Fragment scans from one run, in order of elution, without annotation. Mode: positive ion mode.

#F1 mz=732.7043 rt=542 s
low abundance (up to 5%) at m/z 383.3304,370.3633,715.5740,672.6190,697.6220,646.6375,715.6086,674.6431,547.3298,371.3552,674.6064,664.6572,673.1186,193.0154,672.1249,264.2660,591.5742,373.2732,634.4914,133.0897,435.3950,634.6390,278.2801,120.9999.
less abundant (5 to 30%) at m/z 88.1122,184.0698.
abundant (over 30%) at m/z 732.6967.

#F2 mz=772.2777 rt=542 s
less abundant (5 to 30%) at m/z 687.6541,616.1857,686.6494,676.1340,443.1269,264.2658,474.4608,207.0293,657.5645,281.0511,699.5013,755.2267,707.4674,147.0688,712.1707,687.5852,236.2326,754.5435,712.2582,712.3976,712.4503,617.1099,736.1271.
abundant (over 30%) at m/z 754.7075,221.0823,295.1015,369.1198,184.0722.

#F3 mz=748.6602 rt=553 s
low abundance (up to 5%) at m/z 184.0737,713.6779,686.6144,451.3935,731.4979,161.1319,731.6525,686.6456,685.5330,682.6315,663.6343,575.5032,494.4922,492.4950,449.3606.
less abundant (5 to 30%) at m/z 730.7039,88.1125,731.7100,474.4794,713.6364,264.2635,369.3497,730.7282,688.6331,451.3689,629.5314,236.2366.
abundant (over 30%) at m/z 680.6174.

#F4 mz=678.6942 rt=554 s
low abundance (up to 5%) at m/z 362.3594,361.3569,641.6360,282.2802,310.3117,630.6542,363.3619,252.2704.
less abundant (5 to 30%) at m/z 264.2697,292.3008,642.6531.
abundant (over 30%) at m/z 660.6663,643.6396.

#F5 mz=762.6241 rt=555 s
low abundance (up to 5%) at m/z 702.6011,489.3947,467.4086,575.5151,263.2355.
less abundant (5 to 30%) at m/z 184.0741,491.4108,573.4866,547.4746,545.4599,745.6358,517.4261.
abundant (over 30%) at m/z 680.6198,465.3938,601.5194,463.3790.

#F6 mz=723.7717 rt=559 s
low abundance (up to 5%) at m/z 660.6640,618.6490,663.4542,678.6737,663.5679,268.3000,264.2697,706.6569.
less abundant (5 to 30%) at m/z 636.6644,608.5686,59.0631,688.6286.
abundant (over 30%) at m/z 723.7687,88.1130.

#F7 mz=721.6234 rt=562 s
low abundance (up to 5%) at m/z 580.5385,451.2176,719.3181.
less abundant (5 to 30%) at m/z 59.0634.
abundant (over 30%) at m/z 721.6221.

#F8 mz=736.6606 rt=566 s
low abundance (up to 5%) at m/z 433.2608,718.6002,413.2651,437.3940,687.6776,577.5098,194.9956,424.4821,449.2851,447.2784,611.2513,88.1133,369.3488,519.4358,701.7238,339.2902,437.4110.
less abundant (5 to 30%) at m/z 431.2810,179.0008,719.5847,683.5571,74.0974.
abundant (over 30%) at m/z 736.6516,701.5712.

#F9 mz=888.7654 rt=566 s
low abundance (up to 5%) at m/z 277.2153,573.4872,601.5143,597.4818,603.5328,617.5125.
less abundant (5 to 30%) at m/z 575.5037,589.4800,591.4976,577.5181,853.7266.
abundant (over 30%) at m/z 888.7596,871.7354,615.4970.

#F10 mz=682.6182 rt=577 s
low abundance (up to 5%) at m/z 371.3572,279.2375,367.3415,257.2283,339.2932,247.2390,665.4858.
less abundant (5 to 30%) at m/z 665.5827,297.2437,665.4476,647.6307.
abundant (over 30%) at m/z 369.3496,682.6133.

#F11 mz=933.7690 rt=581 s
low abundance (up to 5%) at m/z 59.0630,847.6777,916.6772,763.6600.
less abundant (5 to 30%) at m/z 848.6782.
abundant (over 30%) at m/z 933.7632.

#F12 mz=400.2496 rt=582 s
low abundance (up to 5%) at m/z 315.1742,383.2766,382.3311,165.0898,88.0745.
less abundant (5 to 30%) at m/z 271.1566.
abundant (over 30%) at m/z 88.1134,400.2489.

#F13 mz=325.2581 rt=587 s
low abundance (up to 5%) at m/z 238.1633,224.1712,196.1076,182.1330,181.1286,252.1739,240.9495,239.1541,100.9770,59.0666.
less abundant (5 to 30%) at m/z 208.1743,121.1021,308.2555,265.1480,223.1047,127.0879,196.1454,242.1808,180.1741,238.1554,266.2016,84.0829,242.1480.
abundant (over 30%) at m/z 88.1130.

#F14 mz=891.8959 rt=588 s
less abundant (5 to 30%) at m/z 809.6769,592.5029,856.7730,617.4992,591.5023,618.5020,604.5558,577.5121,530.5215,874.8613,856.7845,618.5500,602.5292.
abundant (over 30%) at m/z 88.1131,578.5205,804.7912,747.7061,874.7648,874.7115,604.5175,874.8333,576.5060,804.7592,602.5076,874.8047,786.7454.

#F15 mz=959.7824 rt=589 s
low abundance (up to 5%) at m/z 899.6560,59.0624,827.6676,597.4751,874.7463,900.6775,873.6927,619.4675,613.4759,942.7899,599.5024.
less abundant (5 to 30%) at m/z 874.6891,901.7164.
abundant (over 30%) at m/z 959.7727,899.7068.

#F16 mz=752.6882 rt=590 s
low abundance (up to 5%) at m/z 735.7282,611.5265,750.3285,699.7039,735.4890,89.1142,269.2225,389.2865,361.2580.
less abundant (5 to 30%) at m/z 88.1128,369.3542.
abundant (over 30%) at m/z 752.6910.

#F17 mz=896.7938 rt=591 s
low abundance (up to 5%) at m/z 602.5191,261.2207,337.2717,262.2245,595.4719,338.2767,263.2342,893.8922,878.7280.
less abundant (5 to 30%) at m/z 596.4748,861.7225,603.5215.
abundant (over 30%) at m/z 879.7327,599.4948,598.4897,601.5090,600.5057,597.4833.

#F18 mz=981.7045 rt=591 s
low abundance (up to 5%) at m/z 291.2327.
less abundant (5 to 30%) at m/z 964.7394,823.6832,923.6979,923.7272.
abundant (over 30%) at m/z 899.7065.

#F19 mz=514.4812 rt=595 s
less abundant (5 to 30%) at m/z 456.3603,497.3660,329.1994,329.1315,100.1127.
abundant (over 30%) at m/z 88.1135,413.2667.

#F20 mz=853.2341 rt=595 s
low abundance (up to 5%) at m/z 550.7802,572.4545,765.6282,548.7980,548.4796,543.4700,835.7573,612.8582,599.4871,573.5117,571.4888,550.8008,547.7642,817.6724.
less abundant (5 to 30%) at m/z 548.7746,599.5101,613.8873,835.6973,571.4547,612.8908,548.7584,575.5134.
abundant (over 30%) at m/z 853.2330,549.7763.

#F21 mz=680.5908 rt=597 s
low abundance (up to 5%) at m/z 663.6592,295.2257,277.2155,161.1331,287.2698,243.2101.
less abundant (5 to 30%) at m/z 680.5925,663.5754,607.3914,551.3288,495.2644.
abundant (over 30%) at m/z 369.3511,663.4526.

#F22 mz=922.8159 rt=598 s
low abundance (up to 5%) at m/z 919.8165,621.4882,340.2940,288.2428,649.5121,573.4868,269.2262,648.5105.
less abundant (5 to 30%) at m/z 627.5241,622.4927,626.5266,887.7418,575.4930,338.2778,337.2734,574.4916,339.2851,287.2366,203.1794.
abundant (over 30%) at m/z 601.5116,905.7475,600.5072,625.5099,602.5222,603.5245,624.5055,599.5024,623.4968.

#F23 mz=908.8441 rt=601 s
low abundance (up to 5%) at m/z 287.2373,651.5410,873.7218,613.5222,313.2718,313.2482,637.5165.
less abundant (5 to 30%) at m/z 649.5197,635.5020,623.5013,610.5895,901.7233,262.2554,599.5109,337.2712,609.4825,589.5161,264.2694,905.8590,621.4869.
abundant (over 30%) at m/z 890.8311,587.5015,891.7434,611.5041,575.5014,561.4891.

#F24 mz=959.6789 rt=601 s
low abundance (up to 5%) at m/z 915.7053,637.5025.
less abundant (5 to 30%) at m/z 877.7089.
abundant (over 30%) at m/z 959.6838,901.7213.

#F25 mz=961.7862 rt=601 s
low abundance (up to 5%) at m/z 59.0630,926.7845,599.4901,944.8282,601.5136,810.7495,674.5212,944.7684,875.7204,879.6979,879.7278,369.3537.
less abundant (5 to 30%) at m/z 901.7228,876.7115,903.7349.
abundant (over 30%) at m/z 961.7964.

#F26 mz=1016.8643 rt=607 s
low abundance (up to 5%) at m/z 550.4947,549.4890,956.7169,851.7070,957.7241,998.6741,574.4819,576.5119,998.7386,703.4515,575.4901,575.5173,188.1380,676.4272,573.5052,954.7269,956.6847,702.4455,982.0453,931.7202.
less abundant (5 to 30%) at m/z 999.6850,88.1136,852.7144.
abundant (over 30%) at m/z 1016.8602.

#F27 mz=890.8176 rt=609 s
low abundance (up to 5%) at m/z 575.4994,264.2700,855.7559,617.5046,873.8576,591.5012,601.5058,549.4930.
less abundant (5 to 30%) at m/z 579.5350,603.5377,577.5181,586.5927,88.1121,873.7579.
abundant (over 30%) at m/z 890.8105.

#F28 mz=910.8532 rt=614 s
low abundance (up to 5%) at m/z 269.2265,591.5343,264.2682,628.6013,203.1791,601.5206,651.5353,327.2885,599.5029,339.2905,337.2773,875.7424,313.2596,587.5044.
less abundant (5 to 30%) at m/z 623.5004,612.6051,611.5001,613.5173,577.5163,262.2531,637.5201,625.5176,630.6166,563.5007,287.2360.
abundant (over 30%) at m/z 892.8461,589.5190,893.7584.

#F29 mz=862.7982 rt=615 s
low abundance (up to 5%) at m/z 860.0228,263.2379,264.2410,340.2927,339.2872.
less abundant (5 to 30%) at m/z 561.4853,575.4970,601.5148,605.5382,591.5207,604.5367,590.5205,587.5023,574.4894,827.7391,579.5235,578.5207.
abundant (over 30%) at m/z 563.4951,565.5090,564.5055,603.5244,562.4901,602.5214,589.5082,577.5078,588.5049,845.7474,576.5059.

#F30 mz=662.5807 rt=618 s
low abundance (up to 5%) at m/z 161.1321,257.2297,645.5943,159.1166,255.2092,243.2150,147.1174,157.1035,135.1169,219.2111,145.1019.
less abundant (5 to 30%) at m/z 367.3371,645.5535.
abundant (over 30%) at m/z 369.3504,365.3198,662.5850.

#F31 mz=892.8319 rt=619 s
low abundance (up to 5%) at m/z 827.6665,857.7102,577.5194,323.1000,605.5479,59.0630,579.5444,576.5080,889.8879,890.0069,614.5159,614.6121,575.5048,875.7123,875.7321,549.4824,60.0811,636.6304.
less abundant (5 to 30%) at m/z 88.1134.
abundant (over 30%) at m/z 892.8224.

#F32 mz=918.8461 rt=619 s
low abundance (up to 5%) at m/z 915.9130,603.5314.
less abundant (5 to 30%) at m/z 613.8899,614.8916.
abundant (over 30%) at m/z 918.8395,88.1135.

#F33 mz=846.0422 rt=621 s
less abundant (5 to 30%) at m/z 184.0735.
abundant (over 30%) at m/z 828.8375,758.5500,758.5907.

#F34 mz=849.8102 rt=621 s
low abundance (up to 5%) at m/z 832.7448,603.5348,263.2353,313.2745.
less abundant (5 to 30%) at m/z 550.4901,578.5215,549.4869,577.5175,604.5376.
abundant (over 30%) at m/z 576.5052,552.5055,575.5020,551.5020.

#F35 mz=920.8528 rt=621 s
low abundance (up to 5%) at m/z 88.1135.
less abundant (5 to 30%) at m/z 920.8524,616.9014,613.8882.
abundant (over 30%) at m/z 615.8967,614.8934.

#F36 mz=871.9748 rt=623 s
less abundant (5 to 30%) at m/z 600.5027,598.4794,587.5908,575.4911,250.2527,600.5788,871.9794,588.5868.
abundant (over 30%) at m/z 572.5745,854.8442,575.5085,784.5912,574.5975,574.4910,573.4867,600.6138,854.8012,601.5339,598.5778.

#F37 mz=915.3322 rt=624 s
low abundance (up to 5%) at m/z 614.8933.
less abundant (5 to 30%) at m/z 613.8907,609.8660.
abundant (over 30%) at m/z 915.3314,611.8789,610.8726,612.8847.

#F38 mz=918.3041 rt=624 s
less abundant (5 to 30%) at m/z 612.8859,614.8986.
abundant (over 30%) at m/z 613.8908.

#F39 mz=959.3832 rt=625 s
low abundance (up to 5%) at m/z 59.0638,88.1137,613.8949,103.1318,612.8843,100.1132,614.8938,611.8706,60.0818.
less abundant (5 to 30%) at m/z 102.1280.
abundant (over 30%) at m/z 959.3801.

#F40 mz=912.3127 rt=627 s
low abundance (up to 5%) at m/z 287.2373,615.5453,630.6203,599.5005,601.5136,327.2868,613.8874,339.2854,615.5213,611.4992,565.5195,627.5329,269.2258,203.1796.
less abundant (5 to 30%) at m/z 608.8575,609.8677,607.8523,610.8730,613.5150,625.5160,611.8775,614.6257,895.7702,264.2683,612.8850.
abundant (over 30%) at m/z 912.3126,894.8596,591.5332.

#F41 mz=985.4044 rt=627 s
low abundance (up to 5%) at m/z 677.4517,628.5324,982.7505,343.0135,894.8403,103.0877.
less abundant (5 to 30%) at m/z 88.1139,103.1319.
abundant (over 30%) at m/z 985.4011,102.1279.

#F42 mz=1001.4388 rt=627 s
low abundance (up to 5%) at m/z 653.5367,920.5917,919.7504,941.7230,984.7339,919.7911,100.1109,900.8880,895.8666,895.8919,884.8662,728.6174,933.8006,895.8349,719.5764,700.5539,102.0937,896.8544,143.1196,656.5936,948.7071,933.7682,867.7155,629.5962.
less abundant (5 to 30%) at m/z 102.1282,88.1143,932.7787.
abundant (over 30%) at m/z 1001.4309.

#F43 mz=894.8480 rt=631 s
low abundance (up to 5%) at m/z 829.6596,859.7212,578.5226,552.5161,577.5263,624.4986,597.4938,577.3757,859.6935,614.6170,829.6851,834.7601,623.4971,614.6338,877.7314,324.1010,549.4825,59.0636,551.4966,577.4984.
less abundant (5 to 30%) at m/z 88.1138.
abundant (over 30%) at m/z 894.8392.

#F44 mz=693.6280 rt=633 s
low abundance (up to 5%) at m/z 676.6059,161.1336,244.2126,234.2292,162.1339,176.1539,147.1177,260.2411,216.1858,370.1859,175.1507,189.1655,205.1881.
less abundant (5 to 30%) at m/z 369.3541.
abundant (over 30%) at m/z 371.3591,370.3565,693.6284,372.3616.

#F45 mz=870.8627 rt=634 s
low abundance (up to 5%) at m/z 573.4842,599.5023,575.4962,392.3904,586.5996,586.5712,853.7088.
less abundant (5 to 30%) at m/z 614.6233,264.2689.
abundant (over 30%) at m/z 870.8634.

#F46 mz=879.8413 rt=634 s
less abundant (5 to 30%) at m/z 577.5145,581.5391,862.7827,582.5441,603.5310,576.5058.
abundant (over 30%) at m/z 579.5245,580.5278,605.5404,578.5209,606.5435,604.5370.

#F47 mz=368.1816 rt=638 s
less abundant (5 to 30%) at m/z 280.0916,116.1381,238.9754,267.1295,225.1106.
abundant (over 30%) at m/z 351.2040,88.1123,351.1331,161.1306,368.1792,102.1289,149.1381.

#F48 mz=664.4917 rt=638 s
low abundance (up to 5%) at m/z 215.1786,175.1422,259.2428,161.1393,177.1063.
less abundant (5 to 30%) at m/z 629.5394,608.3987,496.2654,647.4321,552.3260,647.5635,367.3306,577.4255.
abundant (over 30%) at m/z 369.3535.

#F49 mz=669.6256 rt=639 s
low abundance (up to 5%) at m/z 162.1359,147.1172,161.1329,148.1208,244.2134.
less abundant (5 to 30%) at m/z 369.3528.
abundant (over 30%) at m/z 371.3590,370.3552,669.6271,372.3625.

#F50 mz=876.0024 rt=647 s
low abundance (up to 5%) at m/z 858.8754,590.5668,760.5491,840.7365,263.2365,858.9090,857.7488.
less abundant (5 to 30%) at m/z 858.7560,604.5370,603.5367.
abundant (over 30%) at m/z 602.5184,578.5207,576.5052,575.5054,577.5195,601.5160.

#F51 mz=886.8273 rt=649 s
low abundance (up to 5%) at m/z 581.1086,604.6371,601.5389.
less abundant (5 to 30%) at m/z 869.7825,601.5109,600.5052,537.5163,587.5325,866.8216,599.4991,577.6792,869.8116,591.5638,628.5384,563.5200,580.9227,628.5615,603.6379,589.5082,617.5972,578.6113,580.5402,866.7849.
abundant (over 30%) at m/z 579.5305,603.5333,589.5560,629.5494,613.5527.

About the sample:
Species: Homo sapiens
Material: plasma
Treatment: rest
Clinical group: scleroderma, high risk, normal pulmonary pressures
Method: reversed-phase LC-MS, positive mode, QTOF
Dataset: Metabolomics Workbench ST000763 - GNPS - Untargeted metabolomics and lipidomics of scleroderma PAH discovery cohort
